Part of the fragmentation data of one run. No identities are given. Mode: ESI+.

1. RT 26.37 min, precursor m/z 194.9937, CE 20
strong (>30%): 45.032 50.014 107.048 179.963 152.927
medium (5-30%): 41.647 41.745 52.910 77.189 150.386 172.636 191.109

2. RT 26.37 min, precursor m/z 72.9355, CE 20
strong (>30%): 55.934
medium (5-30%): 40.571 54.820 55.692

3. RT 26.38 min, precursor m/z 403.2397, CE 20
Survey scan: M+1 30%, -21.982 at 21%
strong (>30%): 343.180 403.241 223.782
medium (5-30%): 71.010 87.923 142.974 148.882 187.068 291.782 292.771 307.958 310.363 347.947

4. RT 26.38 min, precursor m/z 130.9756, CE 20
strong (>30%): 56.966
medium (5-30%): 45.017 46.908 54.041 78.023 88.056 98.892 111.851

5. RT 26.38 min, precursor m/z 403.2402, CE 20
strong (>30%): 61.039 165.984 342.868
medium (5-30%): 191.018 195.168 206.152 227.171 278.266 314.720 346.981 356.407

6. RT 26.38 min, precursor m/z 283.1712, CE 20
strong (>30%): 45.033 57.069 69.081
medium (5-30%): 191.977 96.932 41.038 67.733 90.575 105.442 155.361 162.445 206.152 221.670 223.753 228.029 229.355 241.646 254.377

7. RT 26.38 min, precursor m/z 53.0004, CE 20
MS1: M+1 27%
strong (>30%): 44.748

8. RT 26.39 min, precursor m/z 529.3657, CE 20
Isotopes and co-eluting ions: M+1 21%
strong (>30%): 177.111 206.866 121.065 529.362 468.894
medium (5-30%): 51.904 110.044 207.164 267.122 370.701 463.111 470.064 502.043

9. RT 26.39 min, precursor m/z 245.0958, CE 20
strong (>30%): 43.054 161.094 99.062
medium (5-30%): 43.823 61.294 76.861 91.330 100.278 109.151 121.242 177.591 190.308 217.733 223.453 233.122

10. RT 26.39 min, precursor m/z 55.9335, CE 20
strong (>30%): 55.935
medium (5-30%): 47.272 47.738 53.178

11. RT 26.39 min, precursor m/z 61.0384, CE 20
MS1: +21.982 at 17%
strong (>30%): 52.217

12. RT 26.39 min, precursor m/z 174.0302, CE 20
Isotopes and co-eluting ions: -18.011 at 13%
strong (>30%): 60.986
medium (5-30%): 124.237 43.584 63.489 64.737 67.106 69.817 77.726 94.298 99.229 108.485 112.047 112.260 147.623

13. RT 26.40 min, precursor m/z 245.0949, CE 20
strong (>30%): 149.926 41.038 131.032 138.953
medium (5-30%): 168.156 51.009 77.948 143.057 152.056 159.081 236.281 241.861

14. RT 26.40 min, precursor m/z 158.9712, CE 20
strong (>30%): 56.941 56.964 55.933
medium (5-30%): 124.921

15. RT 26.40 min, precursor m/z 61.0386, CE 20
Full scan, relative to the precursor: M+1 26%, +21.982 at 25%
strong (>30%): 45.303 45.457 48.403 57.239

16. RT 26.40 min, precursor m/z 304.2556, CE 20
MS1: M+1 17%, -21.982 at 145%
strong (>30%): 103.053 166.953 150.934 227.903 191.981 304.256 215.822
medium (5-30%): 228.746 60.901 187.866 254.939

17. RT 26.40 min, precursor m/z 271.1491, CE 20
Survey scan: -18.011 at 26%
strong (>30%): 61.041 254.242
medium (5-30%): 47.947 98.093 111.100

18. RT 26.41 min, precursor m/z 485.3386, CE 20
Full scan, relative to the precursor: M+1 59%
strong (>30%): 61.039 133.085 275.170 45.034 221.900 359.201 407.887 121.064 271.155
medium (5-30%): 154.039 58.003 66.097 177.846 243.001 244.257 265.903 460.389

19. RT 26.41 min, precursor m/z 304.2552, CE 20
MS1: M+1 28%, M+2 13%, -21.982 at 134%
strong (>30%): 83.019 257.265 149.923 183.038 235.883 258.264
medium (5-30%): 108.875 234.001 254.171 278.271

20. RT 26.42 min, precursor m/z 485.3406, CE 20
strong (>30%): 45.033
medium (5-30%): 355.871 133.084 271.144 359.199
weak (<5%): 89.058 89.085 90.919 105.866 143.893 215.259 217.942 250.084 367.054 375.333 469.240 477.364

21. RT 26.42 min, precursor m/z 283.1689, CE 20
strong (>30%): 45.032 73.027 67.053
medium (5-30%): 77.036 87.098 45.040 206.150 137.128 89.057
weak (<5%): 214.910 45.652 66.848 78.099 78.735 138.573 147.482 160.607 161.489 165.814 167.138 170.651 178.301 239.483 266.154 269.790 280.278

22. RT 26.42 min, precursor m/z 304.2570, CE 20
strong (>30%): 132.897 285.239
medium (5-30%): 51.051 56.975 112.047 124.900 176.921 223.744 249.870 257.139 286.794

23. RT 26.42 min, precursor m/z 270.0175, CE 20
strong (>30%): 53.038 150.933 119.967 130.999
medium (5-30%): 151.995 57.011 79.003 82.978 116.038 196.236 230.805

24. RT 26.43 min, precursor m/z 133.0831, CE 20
strong (>30%): 59.006
medium (5-30%): 72.944 122.993 129.960

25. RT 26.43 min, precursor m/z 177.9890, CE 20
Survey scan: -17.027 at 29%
strong (>30%): 133.957
medium (5-30%): 54.844 64.575 77.571 83.307 100.187 101.766 112.523 140.940 145.286

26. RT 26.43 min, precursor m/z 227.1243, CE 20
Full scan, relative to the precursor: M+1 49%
strong (>30%): 53.038 46.065
medium (5-30%): 83.034 181.139

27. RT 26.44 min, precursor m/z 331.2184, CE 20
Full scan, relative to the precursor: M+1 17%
strong (>30%): 57.069 55.935 331.218
medium (5-30%): 166.929 168.950 212.948 132.900 147.975 211.977 313.274 209.958 274.905 271.016 95.035 115.964 121.131 130.078 138.955 151.017 213.271 270.942 290.066 308.179

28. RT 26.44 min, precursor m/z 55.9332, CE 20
strong (>30%): 55.933
medium (5-30%): 43.884

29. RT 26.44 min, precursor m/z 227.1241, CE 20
strong (>30%): 66.068 170.947 195.809 216.904

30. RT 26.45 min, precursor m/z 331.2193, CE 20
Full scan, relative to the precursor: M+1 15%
strong (>30%): 331.216 55.017 147.032 55.934 62.041 182.001 173.982 149.902 129.970 168.921 150.911 184.939 131.001 165.895
medium (5-30%): 175.002 245.958 229.944 45.948 67.095

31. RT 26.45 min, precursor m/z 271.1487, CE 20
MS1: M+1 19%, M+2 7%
strong (>30%): 186.932 60.043 254.244 168.925 61.041 104.946 121.065
medium (5-30%): 41.033 47.936 102.901 113.021 233.199 235.909 269.103

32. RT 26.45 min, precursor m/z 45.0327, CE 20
strong (>30%): 44.011

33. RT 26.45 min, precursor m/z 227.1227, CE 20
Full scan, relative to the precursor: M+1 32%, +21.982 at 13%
strong (>30%): 53.038 43.053 180.113
medium (5-30%): 66.041 68.931 69.936 103.131 128.887 140.152 146.160

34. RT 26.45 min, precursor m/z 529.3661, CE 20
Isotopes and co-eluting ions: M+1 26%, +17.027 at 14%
strong (>30%): 45.033 476.804 270.992 249.897 372.987 407.773
medium (5-30%): 169.131 222.781 227.171 245.787 306.020 321.859 374.712 382.234 408.469 410.492 446.812

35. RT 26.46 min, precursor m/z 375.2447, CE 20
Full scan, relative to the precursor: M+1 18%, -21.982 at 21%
strong (>30%): 375.244
medium (5-30%): 139.148 284.897
weak (<5%): 79.945 99.976 141.841 175.003 198.033 234.102 249.209 255.165 257.936 266.095 326.948 368.712

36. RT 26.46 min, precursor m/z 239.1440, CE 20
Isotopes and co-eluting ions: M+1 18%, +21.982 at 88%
strong (>30%): 45.037 222.165 180.917 166.980 146.971
medium (5-30%): 81.070 51.952 83.986 146.164 163.987 172.880

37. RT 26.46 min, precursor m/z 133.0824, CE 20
strong (>30%): 78.995
medium (5-30%): 52.390 53.313 59.833 64.998 75.256 83.155 89.778 116.886

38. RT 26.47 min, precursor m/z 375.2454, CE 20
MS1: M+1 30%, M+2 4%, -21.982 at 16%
strong (>30%): 375.246
medium (5-30%): 315.088 318.134 159.041 317.206
weak (<5%): 86.084 145.113 155.153 183.108 279.852 334.724 351.142

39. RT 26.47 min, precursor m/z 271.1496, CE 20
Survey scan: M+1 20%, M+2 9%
strong (>30%): 43.053 61.038 168.923 229.932
medium (5-30%): 48.077 89.894 126.048 186.810 242.957

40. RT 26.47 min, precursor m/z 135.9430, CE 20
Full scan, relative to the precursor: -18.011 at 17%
strong (>30%): 45.993 55.137 62.999 78.511 94.249 102.838 115.385 117.119

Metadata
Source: Homo sapiens
Acquired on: Bruker TIMS tof MS
Extract: FASP filtrate
Material: urine
Sample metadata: sample source: Urine; chromatography: Reversed phase; Bruker Intensity Solo 1.8 C18-2 (2.1 × 100 mm 1.8 μm 90 Å)
Project: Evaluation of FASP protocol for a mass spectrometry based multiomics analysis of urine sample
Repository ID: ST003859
